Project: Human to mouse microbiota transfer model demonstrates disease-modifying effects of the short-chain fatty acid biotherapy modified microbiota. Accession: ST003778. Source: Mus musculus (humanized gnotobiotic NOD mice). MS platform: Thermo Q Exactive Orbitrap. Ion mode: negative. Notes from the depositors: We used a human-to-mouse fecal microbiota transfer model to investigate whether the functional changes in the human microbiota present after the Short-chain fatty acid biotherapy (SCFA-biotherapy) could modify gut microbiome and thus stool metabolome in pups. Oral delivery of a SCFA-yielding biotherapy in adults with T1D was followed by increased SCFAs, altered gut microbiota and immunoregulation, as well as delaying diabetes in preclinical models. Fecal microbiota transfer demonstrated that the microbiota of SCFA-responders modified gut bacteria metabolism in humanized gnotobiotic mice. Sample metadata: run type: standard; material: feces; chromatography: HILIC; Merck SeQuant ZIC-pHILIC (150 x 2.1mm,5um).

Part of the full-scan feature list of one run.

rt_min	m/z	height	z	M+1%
3.95	177.092	2.2e5	-	-
3.97	147.045	1.4e6	1	9
3.98	127.040	2.1e5	-	-
4.01	165.041	6.3e6	-	-
4.01	166.039	5.1e5	1	11
4.01	148.952	2.1e5	-	-
4.04	143.108	5.8e6	1	9
4.04	149.009	8.0e5	-	-
4.04	167.038	4.3e5	-	-
4.09	96.970	2.4e5	-	-
4.09	141.092	1.9e5	-	-
4.12	106.041	7.7e5	-	-
4.22	242.176	1.5e6	1	15
4.31	106.041	5.3e5	-	-
4.33	391.285	2.0e5	1	26
4.35	105.038	2.6e5	-	-
4.39	129.092	2.3e6	1	8
4.43	160.077	1.4e5	-	-
4.47	107.050	3.0e5	1	10
4.47	167.108	1.8e5	-	-
4.49	171.103	9.1e5	-	-
4.57	96.970	2.3e5	-	-
4.57	228.160	1.4e5	1	18
4.65	132.057	1.7e5	-	-
4.65	163.062	1.4e5	-	-
4.84	129.056	3.5e5	1	9
4.84	96.970	2.3e5	-	-
4.91	207.012	2.5e5	1	15
4.94	189.077	1.2e6	1	7
4.94	99.009	5.8e5	1	6
4.94	149.061	2.8e5	-	-
4.95	115.076	9.0e6	1	7
4.95	214.145	2.2e5	1	11
4.97	193.050	1.9e5	1	12
5.00	106.041	1.1e6	1	5
5.00	190.087	2.4e5	1	15
5.00	147.045	2.3e5	-	-
5.00	107.036	2.1e5	-	-
5.00	237.135	2.1e5	1	11
5.00	109.041	2.0e5	-	-
5.02	146.061	6.9e6	1	10
5.02	157.087	7.1e5	1	9
5.02	298.190	6.1e5	2	34
5.02	143.071	5.6e5	1	9
5.02	107.050	5.0e5	-	-
5.02	173.118	3.5e5	-	-
5.02	185.082	3.1e5	-	-
5.02	597.386	3.0e5	1	35
5.02	184.098	3.0e5	-	-
5.02	132.057	2.5e5	-	-
5.02	171.067	2.4e5	-	-
5.02	96.970	2.4e5	-	-
5.02	230.103	2.1e5	-	-
5.02	131.038	2.0e5	-	-
5.02	159.066	1.8e5	1	14
5.02	121.052	1.7e5	-	-
5.02	157.051	1.6e5	-	-
5.02	172.098	1.5e5	-	-
5.02	145.052	1.5e5	-	-
5.02	163.062	1.5e5	-	-
5.03	113.061	1.5e5	-	-
5.11	112.985	2.6e6	1	2
5.11	371.218	5.0e5	-	-
5.11	146.966	4.5e5	-	-
5.11	288.156	1.6e5	-	-
5.17	160.040	1.6e5	-	-
5.21	137.024	1.0e6	-	-
5.21	162.894	7.9e5	1	4
5.21	96.970	2.5e5	-	-
5.22	160.897	8.0e5	-	-
5.22	224.894	4.6e5	-	-
5.24	151.053	2.2e5	-	-
5.27	151.040	2.6e7	1	8
5.27	136.016	3.0e6	1	7
5.27	116.907	2.1e6	1	1
5.27	171.030	2.1e5	-	-
5.27	394.850	1.8e5	-	-
5.27	226.891	1.4e5	-	-
5.29	164.891	2.8e5	-	-
5.29	347.886	1.8e5	-	-
5.30	120.901	7.1e5	-	-
5.30	222.897	4.3e5	-	-
5.30	328.878	2.7e5	-	-
5.30	151.027	2.4e5	-	-
5.30	93.034	1.7e5	-	-
5.30	151.050	1.4e5	-	-
5.33	127.040	2.5e5	-	-
5.33	90.971	2.3e5	-	-
5.33	151.030	2.0e5	-	-
5.38	180.034	2.4e5	1	12
5.46	121.029	4.8e5	-	-
5.49	101.061	3.6e5	1	8
5.54	92.022	1.7e5	-	-
5.57	162.056	8.0e5	1	10
5.57	90.971	1.8e5	-	-
5.60	93.019	1.7e5	-	-
5.72	92.022	3.3e5	-	-
5.77	92.022	3.5e5	1	10
5.78	91.022	6.3e6	1	3
5.80	181.992	4.2e5	-	-
6.09	106.041	8.0e5	-	-
6.09	109.041	1.7e5	-	-
6.09	107.036	1.6e5	-	-
6.20	96.970	1.7e5	-	-
6.33	106.041	9.0e5	-	-
6.33	109.041	1.7e5	-	-
6.33	107.036	1.4e5	-	-
6.42	96.970	1.8e5	-	-
6.49	740.497	6.1e5	-	-
6.52	96.970	2.0e5	-	-
6.57	225.161	1.7e6	1	14
6.58	513.329	1.1e6	-	-
6.58	116.934	2.8e5	-	-
6.58	288.156	1.5e5	-	-
6.60	739.497	9.5e5	-	-
6.62	114.936	4.9e5	-	-
6.68	101.061	4.8e5	1	9
6.70	217.037	1.4e5	-	-
6.77	451.328	2.8e6	1	26
6.77	741.499	2.0e5	1	27
6.79	121.029	6.2e7	1	7
6.79	514.325	3.1e6	1	27
6.79	677.496	9.3e5	1	43
6.79	487.305	6.8e5	1	32
6.79	236.105	2.5e5	1	19
6.79	228.205	1.5e5	-	-
6.79	713.474	1.4e5	-	-
6.80	129.056	3.4e5	-	-
6.80	385.234	1.9e5	-	-
6.80	137.024	1.8e5	-	-
6.82	99.045	2.5e7	1	6
6.82	236.005	1.5e5	-	-
6.84	133.087	1.9e6	1	8
6.84	129.019	4.9e5	1	10
6.85	99.050	2.1e5	-	-
6.87	99.048	3.8e5	1	11
6.87	99.052	2.2e5	-	-
6.88	96.970	2.1e5	-	-
6.90	99.040	1.5e5	-	-
6.98	90.971	2.0e5	-	-
7.02	96.970	2.0e5	-	-
7.12	151.035	3.3e5	-	-
7.12	107.050	1.9e5	-	-
7.12	151.053	1.4e5	-	-
7.15	151.040	2.0e7	1	9
7.18	90.971	2.1e5	-	-
7.23	96.970	2.3e5	-	-
7.34	87.045	3.8e5	-	-
7.36	204.050	3.5e5	1	8
7.36	248.040	1.9e5	-	-
7.37	164.058	3.9e6	1	4
7.43	165.055	2.8e6	-	-
7.43	87.045	5.4e5	1	7
7.47	87.045	5.9e5	1	6
7.58	106.041	3.8e5	-	-
7.58	90.971	2.4e5	-	-
7.58	109.041	1.8e5	-	-
7.58	132.057	1.6e5	-	-
7.66	137.036	3.2e5	-	-
7.74	168.008	9.4e5	1	5
7.75	168.999	1.8e5	-	-
7.83	106.041	2.2e5	-	-
7.87	612.796	1.7e5	-	-
7.95	172.958	2.2e5	-	-
7.95	163.062	1.9e5	-	-
7.95	145.051	1.6e5	-	-
8.03	90.971	3.0e5	-	-
8.09	398.952	2.5e5	1	11
8.11	332.980	5.3e5	1	10
8.11	165.023	1.5e5	-	-
8.12	165.036	5.0e5	-	-
8.12	267.009	3.9e5	1	7
8.12	165.027	2.7e5	-	-
8.12	165.030	2.7e5	-	-
8.12	310.999	2.2e5	-	-
8.12	228.037	1.7e5	-	-
8.14	166.039	4.9e5	-	-
8.14	250.019	4.4e5	1	8
8.14	397.036	3.2e5	1	16
8.14	96.970	2.3e5	-	-
8.14	535.289	2.3e5	-	-
8.15	165.042	3.3e7	1	6
8.15	353.073	2.4e6	1	13
8.15	227.016	1.0e6	1	7
8.15	205.034	4.1e5	1	8
8.15	375.054	3.5e5	-	-
8.15	438.945	2.9e5	-	-
8.15	503.001	2.3e5	1	18
8.15	150.018	2.3e5	-	-
8.15	122.036	2.1e5	-	-
8.15	437.029	2.0e5	-	-
8.15	331.091	1.9e5	1	16
8.17	187.024	1.5e6	1	6
8.17	249.024	6.3e5	-	-
8.20	504.916	2.0e5	-	-
8.22	165.065	1.8e5	-	-
8.23	115.040	4.5e5	1	7
8.30	90.971	3.0e5	-	-
8.37	106.041	1.6e5	-	-
8.39	90.971	3.1e5	-	-
